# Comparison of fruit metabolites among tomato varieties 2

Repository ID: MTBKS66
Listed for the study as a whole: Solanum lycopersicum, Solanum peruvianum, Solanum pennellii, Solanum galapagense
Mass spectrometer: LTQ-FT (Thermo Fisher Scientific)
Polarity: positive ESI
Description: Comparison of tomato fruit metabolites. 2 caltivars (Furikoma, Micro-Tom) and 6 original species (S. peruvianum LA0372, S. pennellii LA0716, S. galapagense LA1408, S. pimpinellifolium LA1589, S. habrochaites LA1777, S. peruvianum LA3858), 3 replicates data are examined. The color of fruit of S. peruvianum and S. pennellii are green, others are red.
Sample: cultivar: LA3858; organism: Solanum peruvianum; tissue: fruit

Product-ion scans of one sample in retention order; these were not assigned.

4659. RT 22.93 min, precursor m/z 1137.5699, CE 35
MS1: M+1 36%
458.376  4; 459.458  3; 621.389  2; 945.483  2; 1076.482  21; 1077.417  100; 1119.516  10

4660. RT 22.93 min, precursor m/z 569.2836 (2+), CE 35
226.243  12; 286.311  64; 305.459  42; 343.456  21; 366.814  24; 379.343  22; 392.173  26; 407.550  6; 408.490  35; 421.623  14; 444.983  16; 446.147  14; 470.378  20; 471.072  9; 496.342  66; 498.240  13; 525.368  89; 533.108  11; 537.548  29; 541.400  54; 550.826  41; 551.456  40; 671.485  20; 751.190  100; 832.511  20

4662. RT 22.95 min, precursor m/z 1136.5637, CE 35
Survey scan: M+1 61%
429.186  2; 458.338  7; 620.491  2; 944.363  2; 1075.913  9; 1076.517  100; 1118.477  11

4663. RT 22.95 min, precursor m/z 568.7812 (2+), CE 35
199.057  35; 203.119  24; 221.025  16; 280.481  54; 303.159  11; 380.051  28; 389.072  45; 390.391  37; 406.982  20; 425.232  26; 431.256  11; 438.994  40; 448.102  14; 455.200  15; 495.399  11; 507.150  9; 524.305  17; 539.555  31; 548.063  85; 550.069  100; 551.051  23; 554.931  34; 583.320  11; 663.194  44

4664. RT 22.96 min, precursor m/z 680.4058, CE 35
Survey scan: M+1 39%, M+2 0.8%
435.284  2; 507.233  3; 519.293  3; 591.331  4; 606.258  7; 620.354  100; 662.360  3

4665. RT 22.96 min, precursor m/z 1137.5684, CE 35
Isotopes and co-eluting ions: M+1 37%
458.323  4; 459.429  4; 1076.543  25; 1077.422  100; 1119.550  11

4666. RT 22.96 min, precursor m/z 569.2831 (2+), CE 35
189.232  14; 193.233  12; 267.336  11; 286.319  13; 339.595  23; 344.312  18; 401.375  13; 408.621  41; 449.157  17; 460.262  25; 462.335  18; 463.486  26; 471.843  23; 495.341  99; 497.153  13; 505.477  34; 515.033  45; 524.725  22; 533.558  52; 542.531  28; 548.044  100; 548.825  51; 551.042  91; 559.850  79; 631.007  17; 729.370  18; 845.385  17; 862.225  12

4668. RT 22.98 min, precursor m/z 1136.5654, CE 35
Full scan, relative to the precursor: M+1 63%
458.387  5; 620.443  3; 944.419  3; 1076.423  100; 1118.478  8

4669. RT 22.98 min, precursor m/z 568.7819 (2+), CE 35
199.318  9; 234.969  19; 306.540  30; 317.354  14; 331.389  14; 353.542  8; 376.713  4; 396.331  10; 399.287  8; 411.256  5; 417.413  12; 421.273  73; 434.252  17; 439.368  37; 441.302  12; 509.825  16; 524.107  14; 543.760  100; 550.385  36; 551.274  35; 928.735  41

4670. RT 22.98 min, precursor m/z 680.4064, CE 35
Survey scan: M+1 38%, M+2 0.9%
507.348  2; 519.365  3; 591.210  4; 606.336  9; 620.408  100; 662.426  4

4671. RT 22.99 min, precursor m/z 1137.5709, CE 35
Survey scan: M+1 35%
458.383  3; 459.438  4; 621.450  2; 945.583  2; 1076.586  18; 1077.450  100; 1119.434  8

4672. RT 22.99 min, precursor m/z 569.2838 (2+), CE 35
213.089  23; 219.086  7; 255.237  37; 278.039  46; 324.164  17; 381.708  41; 415.125  11; 431.564  47; 459.366  19; 462.764  31; 471.280  10; 478.672  45; 480.292  25; 481.244  48; 495.701  100; 497.487  14; 504.521  26; 508.421  11; 513.845  17; 525.191  8; 533.824  45; 537.180  8; 541.495  51; 542.901  23; 559.929  95; 600.902  60; 809.738  19; 884.257  10

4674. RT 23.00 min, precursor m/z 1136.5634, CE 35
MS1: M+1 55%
458.382  6; 620.391  3; 944.388  2; 1076.441  100; 1118.504  9

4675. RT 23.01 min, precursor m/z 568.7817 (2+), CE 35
182.070  45; 235.013  23; 255.310  26; 264.349  19; 306.311  23; 329.095  26; 336.506  26; 351.106  18; 358.080  23; 374.277  35; 393.315  23; 395.112  20; 407.235  43; 438.952  41; 439.810  20; 453.519  19; 479.990  33; 502.972  48; 504.291  42; 515.340  19; 536.237  17; 541.342  20; 545.117  16; 547.865  49; 550.331  100; 556.045  17; 682.869  89; 973.093  21

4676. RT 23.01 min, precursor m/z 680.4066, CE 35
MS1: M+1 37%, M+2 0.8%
435.284  2; 507.255  2; 519.190  3; 591.268  5; 606.150  7; 620.352  100; 662.449  4

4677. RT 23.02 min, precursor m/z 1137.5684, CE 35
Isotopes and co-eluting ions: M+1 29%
458.360  5; 459.437  4; 1076.572  22; 1077.447  100; 1119.452  8

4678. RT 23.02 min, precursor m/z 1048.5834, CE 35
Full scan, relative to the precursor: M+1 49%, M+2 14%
412.452  3; 430.463  3; 916.517  4; 1030.503  100; 1031.454  3

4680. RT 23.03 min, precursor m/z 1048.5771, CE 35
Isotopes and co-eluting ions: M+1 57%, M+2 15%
412.465  2; 430.475  2; 592.545  2; 916.590  3; 1030.536  100

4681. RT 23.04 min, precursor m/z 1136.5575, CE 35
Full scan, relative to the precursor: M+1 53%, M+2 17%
458.370  6; 620.429  2; 944.547  2; 1076.394  100; 1118.503  8

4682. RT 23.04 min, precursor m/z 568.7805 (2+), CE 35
254.342  12; 350.934  13; 399.132  17; 413.753  20; 430.475  22; 439.054  40; 442.930  17; 462.822  24; 478.328  29; 487.985  31; 493.169  20; 495.368  71; 504.312  56; 506.958  22; 512.450  18; 522.307  26; 523.412  16; 531.282  24; 541.804  35; 545.175  100; 545.942  22; 548.279  67; 550.131  52; 551.388  26; 557.956  14; 559.852  24; 973.274  78; 974.322  14

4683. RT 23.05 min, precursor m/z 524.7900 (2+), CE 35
263.112  20; 289.871  9; 298.222  9; 330.362  9; 348.013  13; 353.145  8; 358.907  18; 362.121  11; 368.446  11; 381.212  13; 388.465  11; 395.412  8; 412.477  21; 419.387  13; 425.523  12; 438.301  10; 445.019  24; 453.991  10; 461.254  15; 478.177  14; 488.347  29; 492.826  19; 501.763  11; 504.294  8; 506.264  100; 507.358  34; 508.257  8; 950.271  9

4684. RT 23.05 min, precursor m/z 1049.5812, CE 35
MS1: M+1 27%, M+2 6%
412.419  2; 917.599  5; 1031.522  100

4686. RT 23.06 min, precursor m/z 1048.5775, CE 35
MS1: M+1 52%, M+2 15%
412.499  2; 430.490  3; 916.441  4; 1030.461  100; 1031.580  3

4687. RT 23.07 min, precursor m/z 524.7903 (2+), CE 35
166.180  11; 244.253  8; 347.633  10; 348.919  8; 354.018  9; 359.139  14; 363.444  28; 369.339  11; 393.770  21; 396.152  25; 404.129  9; 412.411  27; 434.681  12; 443.728  14; 448.586  9; 456.365  9; 470.613  9; 473.021  14; 479.609  18; 488.320  23; 489.360  25; 506.199  100; 507.204  26; 512.819  9; 516.317  11; 634.098  9; 705.440  13; 719.899  9

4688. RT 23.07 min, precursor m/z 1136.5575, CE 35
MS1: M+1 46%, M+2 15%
458.420  6; 620.439  3; 1076.428  100; 1118.341  9

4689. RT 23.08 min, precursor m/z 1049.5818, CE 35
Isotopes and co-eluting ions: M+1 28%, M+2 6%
917.680  4; 1031.532  100

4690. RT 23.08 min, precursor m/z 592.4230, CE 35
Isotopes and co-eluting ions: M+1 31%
574.381  100; 575.373  5

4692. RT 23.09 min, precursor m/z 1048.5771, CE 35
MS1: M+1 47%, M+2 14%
430.411  3; 916.501  4; 1030.530  100; 1031.574  3

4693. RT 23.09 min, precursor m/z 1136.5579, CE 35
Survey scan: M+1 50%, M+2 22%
458.350  6; 620.341  2; 1076.425  100; 1118.575  8

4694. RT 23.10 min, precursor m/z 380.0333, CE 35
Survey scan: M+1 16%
311.924  100

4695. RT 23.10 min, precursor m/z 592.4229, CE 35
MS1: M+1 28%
255.221  12; 574.398  100; 575.506  6

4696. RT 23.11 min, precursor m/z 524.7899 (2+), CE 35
176.754  11; 284.490  11; 325.279  12; 326.783  10; 363.443  11; 369.166  14; 375.078  11; 376.061  10; 418.888  12; 435.140  30; 443.159  15; 443.809  15; 445.259  12; 450.789  13; 456.894  12; 460.573  13; 469.958  19; 472.756  16; 488.416  26; 492.430  10; 497.683  19; 498.411  10; 506.138  100; 507.382  21; 548.138  12; 713.590  9; 732.599  17; 860.062  16

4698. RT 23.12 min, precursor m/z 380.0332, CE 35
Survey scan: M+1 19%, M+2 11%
311.904  100

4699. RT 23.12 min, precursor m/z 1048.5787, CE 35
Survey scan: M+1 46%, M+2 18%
430.501  4; 916.504  4; 1030.500  100; 1031.612  3

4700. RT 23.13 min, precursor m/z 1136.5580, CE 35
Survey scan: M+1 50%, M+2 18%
458.473  6; 620.356  2; 1076.405  100; 1118.492  9

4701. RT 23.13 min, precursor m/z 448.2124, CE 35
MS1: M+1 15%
301.181  100; 319.090  6; 326.943  2; 355.018  3; 430.244  13

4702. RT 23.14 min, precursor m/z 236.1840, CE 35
86.081  100; 87.151  57; 166.111  13

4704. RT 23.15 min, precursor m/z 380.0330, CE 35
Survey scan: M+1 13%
312.003  100

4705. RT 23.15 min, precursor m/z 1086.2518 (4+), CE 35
1022.187  4; 1024.861  6; 1044.320  5; 1045.954  18; 1048.702  6; 1050.320  12; 1052.658  17; 1053.329  10; 1057.194  12; 1057.904  5; 1264.403  4; 1328.636  8; 1334.398  7; 1345.393  4; 1354.956  10; 1355.626  7; 1357.471  4; 1360.162  5; 1365.789  9; 1371.058  6; 1371.963  38; 1393.985  5; 1397.765  5; 1400.150  4; 1403.319  16; 1403.994  12; 1409.486  100; 1410.578  6

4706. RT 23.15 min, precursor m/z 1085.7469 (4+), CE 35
1017.331  7; 1021.646  4; 1024.071  5; 1041.641  7; 1043.591  6; 1045.627  8; 1048.246  19; 1049.845  22; 1052.551  21; 1053.381  4; 1056.918  27; 1333.467  7; 1337.535  7; 1349.949  6; 1350.780  4; 1353.690  6; 1354.650  13; 1356.458  5; 1359.660  15; 1365.522  20; 1370.727  5; 1371.374  37; 1375.610  6; 1397.045  5; 1399.428  5; 1403.094  30; 1409.013  100; 1413.147  4

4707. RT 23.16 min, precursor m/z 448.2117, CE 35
301.198  100; 319.179  5; 327.055  2; 355.247  3; 430.186  12

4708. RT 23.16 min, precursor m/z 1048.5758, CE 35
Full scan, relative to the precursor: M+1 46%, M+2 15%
412.431  3; 430.366  3; 916.474  5; 1030.515  100; 1031.574  4

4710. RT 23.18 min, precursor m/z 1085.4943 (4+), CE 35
947.226  4; 1006.145  3; 1024.554  6; 1041.225  4; 1045.773  11; 1048.312  4; 1048.981  4; 1050.363  9; 1052.744  25; 1057.166  31; 1262.143  4; 1295.918  4; 1317.233  5; 1322.839  5; 1331.572  6; 1339.743  4; 1348.770  4; 1349.626  7; 1356.705  5; 1359.776  5; 1364.937  7; 1365.846  21; 1371.587  48; 1374.609  4; 1394.613  7; 1403.474  24; 1409.124  100; 1410.065  4

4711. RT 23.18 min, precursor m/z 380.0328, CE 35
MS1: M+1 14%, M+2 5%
311.922  100

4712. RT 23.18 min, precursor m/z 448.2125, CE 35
301.199  100; 319.099  6; 327.074  2; 355.069  3; 430.177  13

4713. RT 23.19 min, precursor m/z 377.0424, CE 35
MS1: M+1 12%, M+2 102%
308.049  30; 309.026  100

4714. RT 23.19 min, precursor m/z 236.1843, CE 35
86.087  100; 87.101  63; 166.104  13

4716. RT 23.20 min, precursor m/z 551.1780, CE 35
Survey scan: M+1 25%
185.143  13; 207.188  100; 243.238  13; 255.041  10; 266.101  13; 324.286  50; 356.740  13; 369.258  10; 371.196  11; 388.859  30; 389.763  23; 404.398  20; 418.365  14; 421.225  23; 422.270  20; 438.137  25; 461.678  13; 469.509  10; 474.250  11; 485.837  22; 494.694  36; 518.708  12; 530.244  21; 532.489  42; 533.319  33; 534.329  15; 541.059  11; 542.106  25

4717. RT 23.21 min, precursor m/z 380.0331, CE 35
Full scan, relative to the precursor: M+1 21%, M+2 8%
311.942  100

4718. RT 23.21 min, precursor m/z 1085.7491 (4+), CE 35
1020.179  4; 1022.000  7; 1024.545  6; 1025.147  5; 1037.631  4; 1041.346  4; 1045.915  10; 1048.505  4; 1050.279  15; 1052.594  15; 1057.178  18; 1065.670  4; 1322.402  6; 1326.078  5; 1333.793  7; 1337.446  10; 1348.976  4; 1355.107  5; 1365.439  16; 1370.042  5; 1370.806  10; 1371.486  38; 1375.219  4; 1397.212  5; 1399.716  7; 1403.178  28; 1408.564  28; 1409.241  100

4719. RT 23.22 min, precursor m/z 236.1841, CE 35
86.079  100; 87.084  58; 166.182  11
